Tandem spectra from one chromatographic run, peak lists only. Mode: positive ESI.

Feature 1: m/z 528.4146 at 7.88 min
109.0801 = 3 | 125.0656 = 3 | 138.9613 = 5 | 140.0577 = 3 | 149.0849 = 4 | 150.0874 = 6 | 151.1828 = 4 | 152.1233 = 2 | 167.0943 = 3 | 168.0373 = 3 | 195.0240 = 54 | 196.0471 = 55 | 197.0667 = 20 | 253.1472 = 2 | 254.1886 = 2 | 281.0729 = 58 | 282.1030 = 100 | 283.1205 = 54 | 358.2396 = 5 | 359.2051 = 13 | 360.2633 = 8 | 479.4294 = 4 | 480.3610 = 9 | 483.3572 = 2 | 484.3397 = 7 | 500.3195 = 2 | 510.3795 = 22 | 511.4733 = 2

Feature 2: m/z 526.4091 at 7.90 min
139.0528 = 3 | 149.0782 = 5 | 151.1201 = 3 | 167.0543 = 6 | 195.0358 = 58 | 281.0718 = 100 | 282.0069 = 3 | 327.1956 = 3 | 358.2448 = 14 | 478.4169 = 7 | 482.4271 = 3 | 508.3805 = 5 | 509.3688 = 6

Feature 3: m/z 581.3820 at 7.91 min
217.0730 = 4 | 250.9905 = 5 | 291.1048 = 2 | 307.2389 = 3 | 355.1889 = 2 | 363.1974 = 2 | 373.1161 = 5 | 375.2176 = 2 | 377.1764 = 4 | 389.1808 = 6 | 411.2374 = 5 | 423.3338 = 2 | 427.2289 = 3 | 431.2330 = 5 | 439.2445 = 2 | 441.2768 = 17 | 443.2458 = 2 | 445.2523 = 11 | 457.2521 = 14 | 477.2911 = 2 | 479.3390 = 7 | 495.2999 = 17 | 497.3143 = 6 | 509.2474 = 4 | 511.3245 = 3 | 512.3976 = 7 | 513.3116 = 100 | 523.3621 = 3 | 525.2044 = 10 | 545.3501 = 7 | 562.5070 = 8 | 563.3776 = 49

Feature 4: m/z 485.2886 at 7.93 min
111.1207 = 3 | 123.0650 = 4 | 133.0567 = 100 | 139.0610 = 4 | 147.0300 = 9 | 151.0309 = 4 | 153.0573 = 4 | 165.1492 = 3 | 169.0478 = 19 | 187.0338 = 7 | 243.1284 = 5 | 267.1796 = 2 | 279.1799 = 6 | 285.2727 = 5 | 303.2737 = 6 | 315.1944 = 5 | 333.1713 = 18 | 335.1777 = 11 | 351.1686 = 52 | 467.3015 = 12

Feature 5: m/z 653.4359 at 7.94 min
108.0378 = 5 | 109.1369 = 5 | 110.0150 = 5 | 161.0598 = 6 | 177.0914 = 7 | 181.1225 = 19 | 184.0724 = 10 | 195.1124 = 18 | 199.1324 = 100 | 201.1258 = 7 | 273.0911 = 8 | 277.1429 = 10 | 293.1384 = 29 | 294.1809 = 37 | 322.2113 = 12 | 333.6513 = 6 | 393.2486 = 9 | 397.2636 = 10 | 407.2691 = 22 | 427.2456 = 15 | 455.2477 = 6 | 480.9268 = 6 | 499.3010 = 17 | 514.3886 = 6 | 522.0470 = 6 | 543.8049 = 6 | 566.5638 = 7 | 581.4504 = 6 | 594.1785 = 7 | 634.4565 = 9 | 635.2841 = 55 | 635.4609 = 13 | 643.9229 = 6 | 646.6758 = 6

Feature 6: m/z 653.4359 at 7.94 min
199.0789 = 5 | 275.0665 = 3 | 359.1032 = 3 | 379.3338 = 4 | 397.2506 = 25 | 409.1877 = 2 | 415.1996 = 3 | 427.2722 = 7 | 439.4413 = 2 | 481.4031 = 2 | 499.3786 = 3 | 506.3917 = 14 | 517.3909 = 2 | 527.3728 = 4 | 529.4158 = 4 | 533.2665 = 5 | 539.3749 = 5 | 551.4151 = 7 | 565.4282 = 4 | 567.3878 = 9 | 569.3353 = 6 | 577.4174 = 11 | 585.2685 = 34 | 593.3676 = 4 | 594.2508 = 4 | 595.4136 = 73 | 597.3221 = 12 | 599.7024 = 3 | 609.4225 = 3 | 617.4716 = 12 | 618.4018 = 4 | 621.5834 = 3 | 625.4650 = 13 | 634.6131 = 23 | 635.4625 = 100 | 636.4427 = 6

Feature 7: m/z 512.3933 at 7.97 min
195.0619 = 2 | 211.0237 = 75 | 267.0760 = 33 | 326.1607 = 6 | 344.1565 = 39 | 444.2525 = 2 | 450.3060 = 2 | 456.3821 = 2 | 464.3637 = 13 | 468.3495 = 14 | 476.3226 = 3 | 493.6793 = 2 | 494.3654 = 21 | 495.3588 = 4 | 512.3870 = 100

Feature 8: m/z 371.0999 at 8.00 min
147.0801 = 3 | 149.0446 = 5 | 247.0961 = 3 | 266.9985 = 100 | 268.9774 = 4 | 281.0505 = 11 | 285.0089 = 76 | 299.0616 = 4 | 315.1588 = 6 | 339.0381 = 4 | 355.0692 = 88

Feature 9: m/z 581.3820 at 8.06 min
133.1009 = 2 | 147.1165 = 7 | 189.1633 = 2 | 235.0959 = 3 | 239.0464 = 7 | 289.1427 = 3 | 291.1582 = 4 | 295.1086 = 3 | 307.1528 = 3 | 309.1325 = 4 | 337.0228 = 35 | 355.1896 = 4 | 371.1846 = 4 | 373.2000 = 4 | 389.1947 = 12 | 393.0853 = 51 | 439.2467 = 3 | 457.2579 = 4 | 469.1168 = 24 | 513.3207 = 3 | 525.1793 = 100

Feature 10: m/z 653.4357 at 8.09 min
286.0321 = 3 | 387.2188 = 5 | 397.3259 = 6 | 407.1963 = 4 | 409.2321 = 3 | 411.2827 = 3 | 427.3569 = 10 | 441.3935 = 5 | 444.9566 = 3 | 459.4109 = 4 | 483.3251 = 5 | 499.3167 = 6 | 506.4347 = 14 | 517.3625 = 3 | 529.3961 = 3 | 531.4634 = 5 | 539.3898 = 4 | 549.2510 = 7 | 551.2394 = 5 | 553.5037 = 3 | 567.3871 = 9 | 569.4093 = 14 | 583.4514 = 3 | 584.7546 = 5 | 585.4672 = 31 | 593.2335 = 4 | 595.3514 = 37 | 597.4063 = 5 | 599.4955 = 6 | 603.1266 = 3 | 610.2676 = 2 | 617.3777 = 15 | 621.5512 = 4 | 625.5032 = 14 | 635.3584 = 100 | 636.3595 = 8

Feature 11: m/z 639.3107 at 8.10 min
394.0888 = 3 | 395.0905 = 3 | 526.1826 = 9 | 527.1854 = 19 | 582.2447 = 22 | 583.2477 = 100 | 639.3096 = 35

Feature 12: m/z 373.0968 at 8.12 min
141.0629 = 3 | 149.0439 = 3 | 158.1665 = 2 | 217.0864 = 7 | 235.0957 = 20 | 266.9987 = 21 | 267.9988 = 16 | 268.9955 = 89 | 270.9757 = 3 | 283.0465 = 11 | 285.0086 = 17 | 286.0081 = 8 | 287.0058 = 71 | 289.1433 = 4 | 299.1273 = 3 | 317.1391 = 6 | 341.0349 = 4 | 355.1899 = 14 | 355.2603 = 3 | 357.0665 = 100 | 373.0930 = 4

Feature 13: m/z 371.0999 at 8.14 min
149.0443 = 6 | 266.9982 = 100 | 268.9778 = 4 | 281.0506 = 11 | 285.0086 = 86 | 299.0608 = 4 | 339.0377 = 5 | 355.0689 = 99

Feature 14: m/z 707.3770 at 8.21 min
463.2189 = 3 | 499.1941 = 6 | 513.2426 = 3 | 555.2634 = 8 | 567.2030 = 12 | 571.3729 = 15 | 581.2684 = 8 | 583.2685 = 14 | 594.4233 = 7 | 605.3365 = 22 | 619.3510 = 18 | 621.3220 = 6 | 623.2264 = 9 | 637.3458 = 6 | 639.2629 = 100 | 649.4039 = 4 | 651.2731 = 20 | 671.4503 = 3 | 688.6617 = 9 | 689.4379 = 43 | 690.4224 = 2

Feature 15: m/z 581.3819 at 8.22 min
147.1166 = 3 | 239.0467 = 3 | 289.1429 = 4 | 291.1581 = 6 | 295.1085 = 2 | 307.1534 = 6 | 309.1325 = 5 | 337.0228 = 16 | 355.1899 = 4 | 371.1847 = 3 | 373.2002 = 5 | 389.1948 = 12 | 393.0853 = 35 | 427.2470 = 2 | 439.2466 = 3 | 457.2572 = 6 | 469.1166 = 14 | 495.3101 = 3 | 513.3203 = 6 | 525.1791 = 100 | 581.3766 = 4

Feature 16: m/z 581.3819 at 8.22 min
441.2804 = 4 | 445.2611 = 3 | 457.2869 = 4 | 469.1669 = 2 | 495.3596 = 3 | 513.3318 = 28 | 525.2222 = 100 | 526.1813 = 7 | 545.3957 = 2 | 562.6998 = 2 | 563.4188 = 13

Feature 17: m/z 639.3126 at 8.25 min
279.1223 = 5 | 293.1375 = 5 | 337.0229 = 3 | 338.0261 = 3 | 345.1693 = 2 | 359.1852 = 3 | 393.0852 = 3 | 394.0880 = 7 | 395.0906 = 7 | 400.3774 = 3 | 444.4039 = 4 | 445.4091 = 2 | 471.1224 = 3 | 488.4304 = 4 | 499.1944 = 2 | 526.1832 = 13 | 527.1855 = 30 | 571.2563 = 2 | 582.2449 = 21 | 583.2479 = 100 | 639.3075 = 14

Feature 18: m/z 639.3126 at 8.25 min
444.4419 = 2 | 488.5363 = 2 | 492.3914 = 2 | 499.2189 = 3 | 513.2440 = 3 | 527.2944 = 3 | 555.2609 = 7 | 569.4045 = 4 | 571.3060 = 14 | 581.5104 = 8 | 582.3352 = 19 | 583.2748 = 100 | 611.3594 = 3 | 621.4390 = 15

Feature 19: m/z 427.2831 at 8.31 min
285.2446 = 2 | 301.1006 = 2 | 302.2899 = 2 | 303.1140 = 100 | 339.2878 = 3 | 343.2402 = 2 | 357.2065 = 14 | 359.1740 = 31 | 371.1932 = 21 | 381.4196 = 3 | 391.2712 = 9 | 399.4600 = 2 | 409.2892 = 52

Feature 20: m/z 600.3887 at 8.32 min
215.2149 = 8 | 243.2253 = 10 | 261.1284 = 15 | 362.2309 = 8 | 391.2802 = 4 | 409.3297 = 15 | 413.2747 = 4 | 427.3282 = 9 | 431.3405 = 5 | 433.3388 = 4 | 446.4141 = 3 | 451.3482 = 4 | 459.3527 = 7 | 464.3887 = 3 | 476.3882 = 5 | 477.3591 = 12 | 479.3866 = 6 | 495.4276 = 5 | 496.6530 = 6 | 497.3507 = 59 | 498.3821 = 6 | 513.4213 = 5 | 514.5518 = 17 | 515.3403 = 86 | 516.3422 = 6 | 521.3445 = 5 | 531.4882 = 8 | 532.4818 = 23 | 544.4470 = 4 | 547.4474 = 7 | 563.7585 = 6 | 564.7292 = 20 | 565.4420 = 55 | 581.4792 = 15 | 582.4866 = 100 | 583.4061 = 45

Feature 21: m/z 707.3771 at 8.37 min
463.4088 = 4 | 499.1735 = 7 | 513.2415 = 4 | 555.2407 = 7 | 567.3304 = 15 | 569.2430 = 3 | 570.6277 = 3 | 571.2558 = 18 | 576.4747 = 3 | 581.2975 = 12 | 583.2454 = 21 | 593.4461 = 2 | 594.4320 = 9 | 605.3370 = 28 | 619.3254 = 18 | 621.3156 = 7 | 622.4672 = 2 | 623.3611 = 9 | 637.4050 = 7 | 638.7037 = 15 | 639.3445 = 100 | 649.4062 = 4 | 651.2709 = 26 | 671.4553 = 7 | 688.6434 = 14 | 689.4497 = 65 | 690.5350 = 6

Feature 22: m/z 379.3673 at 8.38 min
253.1356 = 3 | 255.1548 = 3 | 259.1300 = 2 | 277.1914 = 2 | 283.2647 = 3 | 287.2659 = 3 | 291.2589 = 3 | 293.1976 = 2 | 295.3116 = 4 | 305.2107 = 2 | 307.1598 = 7 | 309.1611 = 5 | 319.2504 = 3 | 323.2307 = 10 | 333.1750 = 4 | 337.2922 = 4 | 343.2555 = 11 | 351.2195 = 7 | 361.2301 = 100 | 362.2068 = 3

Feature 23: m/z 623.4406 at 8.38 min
411.2373 = 2 | 479.3480 = 4 | 497.5135 = 2 | 539.3871 = 2 | 547.3881 = 44 | 554.4949 = 2 | 555.3480 = 8 | 563.7505 = 3 | 565.3672 = 100 | 566.0495 = 3 | 567.3515 = 3 | 587.4317 = 5 | 595.4504 = 2 | 605.4524 = 33

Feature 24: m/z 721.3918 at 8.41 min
359.2044 = 4 | 361.3032 = 3 | 427.3132 = 3 | 429.3881 = 3 | 477.3954 = 3 | 490.4426 = 3 | 513.2241 = 18 | 561.4062 = 3 | 563.3896 = 4 | 569.2690 = 10 | 579.4806 = 3 | 580.6457 = 5 | 581.3386 = 59 | 585.3288 = 16 | 589.4993 = 4 | 590.5294 = 3 | 597.3591 = 30 | 607.5549 = 8 | 608.5148 = 7 | 619.3854 = 50 | 621.5930 = 4 | 635.4099 = 8 | 637.4106 = 19 | 647.5362 = 3 | 651.4878 = 6 | 652.6804 = 16 | 653.4125 = 100 | 663.4857 = 9 | 665.4031 = 36 | 684.6890 = 3 | 685.5171 = 10 | 689.5639 = 3 | 693.5697 = 3 | 702.7070 = 30 | 703.4855 = 88 | 704.5181 = 3

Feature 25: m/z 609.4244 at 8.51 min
465.2614 = 9 | 496.3641 = 3 | 533.3171 = 4 | 541.3983 = 5 | 551.3057 = 100 | 552.0950 = 2 | 573.3724 = 3 | 590.4604 = 3 | 591.4061 = 22

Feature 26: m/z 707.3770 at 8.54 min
350.3688 = 2 | 358.2907 = 3 | 463.3699 = 14 | 499.2495 = 5 | 513.2829 = 4 | 555.2635 = 8 | 563.4296 = 3 | 566.6406 = 2 | 567.2789 = 13 | 569.3051 = 2 | 571.2378 = 28 | 576.5323 = 6 | 581.3431 = 8 | 583.2392 = 14 | 593.6159 = 4 | 594.4938 = 24 | 605.3864 = 24 | 619.3791 = 21 | 621.2585 = 7 | 623.3755 = 9 | 637.3229 = 8 | 638.5986 = 13 | 639.3679 = 100 | 640.3796 = 2 | 649.5441 = 7 | 651.3466 = 23 | 661.7336 = 2 | 663.5772 = 2 | 671.5057 = 5 | 679.5759 = 3 | 688.6925 = 19 | 689.4651 = 62 | 690.5119 = 4

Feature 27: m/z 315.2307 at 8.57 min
109.1361 = 7 | 125.1061 = 11 | 135.0016 = 12 | 145.0725 = 8 | 147.0320 = 6 | 149.1605 = 24 | 163.1058 = 7 | 172.9880 = 18 | 185.0718 = 9 | 187.1008 = 20 | 189.0443 = 16 | 191.0168 = 84 | 199.1462 = 21 | 201.1811 = 6 | 203.1697 = 14 | 205.1101 = 10 | 209.0883 = 7 | 213.1193 = 10 | 217.0803 = 10 | 219.1924 = 45 | 227.1357 = 18 | 231.0438 = 35 | 233.1206 = 12 | 241.0865 = 48 | 245.0547 = 48 | 255.1642 = 9 | 259.0510 = 48 | 268.1177 = 14 | 269.1355 = 33 | 271.1368 = 7 | 278.1059 = 8 | 279.1682 = 11 | 283.2358 = 9 | 287.1915 = 15 | 296.2318 = 38 | 297.1371 = 100

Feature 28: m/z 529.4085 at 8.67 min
363.3475 = 3 | 381.3653 = 23 | 399.3145 = 4 | 437.3951 = 89 | 455.3970 = 47 | 473.4297 = 3 | 511.3820 = 100 | 512.0659 = 3

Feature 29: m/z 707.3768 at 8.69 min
350.2173 = 3 | 358.3162 = 3 | 413.3311 = 2 | 463.3466 = 14 | 499.3216 = 5 | 513.3373 = 4 | 555.2961 = 6 | 563.3010 = 2 | 567.3010 = 13 | 569.3065 = 4 | 571.2448 = 32 | 576.4869 = 7 | 581.2771 = 11 | 583.3768 = 16 | 593.5879 = 3 | 594.4548 = 28 | 605.3241 = 21 | 619.3682 = 15 | 621.3366 = 7 | 623.2136 = 10 | 637.3876 = 6 | 639.2349 = 100 | 640.0702 = 4 | 647.3990 = 2 | 649.4225 = 6 | 650.4688 = 2 | 651.3806 = 20 | 661.4218 = 2 | 663.5179 = 2 | 670.7443 = 2 | 671.5135 = 6 | 675.5848 = 2 | 679.5888 = 4 | 688.5333 = 15 | 689.4582 = 83 | 690.4372 = 4

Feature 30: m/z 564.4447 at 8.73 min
291.1402 = 5 | 307.0833 = 6 | 345.2379 = 5 | 355.3240 = 5 | 357.2517 = 11 | 359.1846 = 4 | 360.1451 = 8 | 371.2156 = 11 | 373.1599 = 6 | 400.2317 = 4 | 423.2852 = 6 | 424.2545 = 7 | 425.3709 = 7 | 427.3242 = 7 | 428.3049 = 10 | 429.3484 = 12 | 440.3687 = 10 | 441.3333 = 29 | 463.2484 = 5 | 476.8061 = 5 | 478.4816 = 14 | 479.4307 = 21 | 480.4013 = 7 | 481.4905 = 13 | 493.4065 = 5 | 494.5973 = 7 | 495.4028 = 21 | 496.3292 = 99 | 497.3304 = 100 | 502.5375 = 5 | 509.3820 = 7 | 519.4726 = 6 | 528.2998 = 10 | 529.4828 = 64 | 546.3779 = 73 | 547.4289 = 47

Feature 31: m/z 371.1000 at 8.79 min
121.1007 = 2 | 135.1162 = 2 | 147.0798 = 11 | 149.0446 = 5 | 165.0903 = 3 | 179.0331 = 3 | 233.0811 = 3 | 235.0965 = 2 | 247.0962 = 10 | 251.0898 = 2 | 259.0957 = 23 | 266.9984 = 100 | 268.9780 = 3 | 281.0502 = 11 | 285.0087 = 78 | 287.1264 = 4 | 299.0647 = 3 | 299.0920 = 4 | 315.1583 = 44 | 339.0369 = 3 | 343.1912 = 3 | 353.1723 = 5 | 353.2453 = 4 | 355.0691 = 88

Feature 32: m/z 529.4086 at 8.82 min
363.3090 = 3 | 381.3066 = 19 | 399.2697 = 4 | 437.3693 = 81 | 455.3516 = 47 | 461.3664 = 2 | 469.3836 = 4 | 473.2871 = 3 | 493.3354 = 3 | 511.3881 = 100 | 512.0603 = 4

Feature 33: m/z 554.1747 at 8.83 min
93.0961 = 3 | 95.0853 = 3 | 108.9263 = 2 | 203.0701 = 3 | 219.1037 = 3 | 221.0812 = 7 | 222.0842 = 5 | 273.1477 = 4 | 274.1496 = 3 | 277.1412 = 6 | 285.1480 = 13 | 286.1515 = 14 | 293.1404 = 3 | 299.8950 = 3 | 304.1609 = 4 | 311.1830 = 3 | 326.1808 = 7 | 331.1883 = 6 | 332.1938 = 9 | 341.2117 = 5 | 342.2141 = 9 | 343.1895 = 15 | 344.1930 = 27 | 350.1977 = 3 | 359.2215 = 5 | 360.2240 = 7 | 361.2000 = 72 | 362.2036 = 100 | 377.0990 = 3 | 383.3528 = 2 | 416.2499 = 7 | 429.2590 = 5 | 430.2691 = 5 | 464.2111 = 2 | 495.2997 = 3 | 552.0735 = 3

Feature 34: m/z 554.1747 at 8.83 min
341.1717 = 5 | 342.2233 = 5 | 359.0532 = 7 | 360.2418 = 8 | 361.1804 = 17 | 362.1512 = 13 | 371.1705 = 3 | 415.3040 = 2 | 417.2342 = 15 | 418.3164 = 19 | 428.3126 = 3 | 429.2525 = 22 | 430.2498 = 30 | 467.2587 = 3 | 468.2465 = 3 | 483.3489 = 2 | 484.4237 = 8 | 485.3340 = 61 | 486.2982 = 100 | 497.5939 = 2 | 498.3458 = 3 | 518.4490 = 2 | 535.3271 = 12 | 536.3787 = 20 | 537.3137 = 3

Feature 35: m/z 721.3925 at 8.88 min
427.3803 = 2 | 513.2431 = 11 | 569.3512 = 13 | 581.3220 = 24 | 585.3395 = 13 | 597.2969 = 13 | 619.4067 = 40 | 635.4500 = 6 | 637.5274 = 12 | 651.4937 = 2 | 653.3160 = 100 | 654.2881 = 2 | 663.3761 = 6 | 665.3397 = 22 | 685.4241 = 4 | 702.6695 = 8 | 703.4898 = 44 | 704.5553 = 4

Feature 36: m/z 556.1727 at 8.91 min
341.3677 = 5 | 347.3937 = 3 | 371.1673 = 3 | 372.1764 = 3 | 373.1469 = 14 | 418.5091 = 3 | 419.3845 = 4 | 431.2860 = 6 | 432.3636 = 7 | 440.0979 = 5 | 442.3141 = 3 | 456.3123 = 3 | 469.8291 = 3 | 471.5258 = 7 | 486.3572 = 4 | 487.3129 = 22 | 488.4187 = 30 | 489.5087 = 16 | 493.3979 = 7 | 495.3209 = 26 | 496.3976 = 35 | 497.4365 = 4 | 498.4916 = 6 | 500.3193 = 4 | 507.4254 = 53 | 511.5159 = 8 | 512.4937 = 9 | 514.3564 = 6 | 519.5524 = 5 | 520.5153 = 13 | 521.4190 = 40 | 524.6843 = 7 | 537.4979 = 22 | 538.5001 = 75 | 539.5075 = 100 | 547.1725 = 3

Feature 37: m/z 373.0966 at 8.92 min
94.8745 = 3 | 107.0855 = 4 | 109.1001 = 5 | 126.8858 = 3 | 127.8534 = 4 | 135.0618 = 22 | 149.0448 = 6 | 217.0856 = 7 | 232.7485 = 3 | 235.0957 = 21 | 241.9732 = 3 | 251.7983 = 3 | 251.8147 = 3 | 261.1126 = 7 | 266.9983 = 28 | 267.9972 = 13 | 268.9955 = 80 | 269.0475 = 7 | 283.0481 = 10 | 283.2619 = 11 | 284.2634 = 9 | 285.0087 = 15 | 286.0097 = 7 | 287.0061 = 60 | 287.1252 = 6 | 289.1426 = 25 | 290.2649 = 3 | 303.1578 = 5 | 317.1356 = 6 | 317.1742 = 8 | 355.1888 = 25 | 356.8956 = 4 | 357.0664 = 100

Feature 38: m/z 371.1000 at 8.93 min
149.0438 = 5 | 247.0958 = 5 | 266.9983 = 100 | 268.9771 = 4 | 281.0499 = 13 | 285.0087 = 76 | 299.0640 = 4 | 315.1585 = 4 | 339.0367 = 3 | 355.0690 = 90

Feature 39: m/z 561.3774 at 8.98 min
144.9524 = 16 | 177.0009 = 100 | 251.0587 = 10 | 487.3874 = 3 | 493.3428 = 4 | 542.4389 = 2 | 543.4267 = 10

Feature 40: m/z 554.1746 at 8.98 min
95.0849 = 6 | 98.9748 = 10 | 113.0122 = 3 | 115.0747 = 9 | 155.8589 = 3 | 163.1501 = 4 | 167.1060 = 19 | 173.0291 = 4 | 181.8750 = 4 | 193.0314 = 3 | 219.1361 = 4 | 219.9332 = 3 | 221.0781 = 4 | 222.0828 = 5 | 256.8694 = 3 | 279.1214 = 7 | 318.3001 = 9 | 344.1917 = 7 | 345.1739 = 4 | 345.1981 = 7 | 361.1980 = 9 | 362.2033 = 25 | 363.1690 = 3 | 363.2073 = 20 | 380.7781 = 4 | 477.3031 = 26 | 493.3257 = 4 | 495.3125 = 100 | 506.0404 = 4 | 511.3439 = 11 | 513.3246 = 36

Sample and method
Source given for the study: soil microbial community
Mass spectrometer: LTQ Orbitrap Velos Pro
Run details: method: LC-MS/MS positive mode, reversed-phase lipidomics; time: 0 min after wet-up; treatment: dry soil, no rewetting; material: arid grassland soil
Data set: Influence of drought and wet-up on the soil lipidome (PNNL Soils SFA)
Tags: soil lipidomics, drought, wet-up
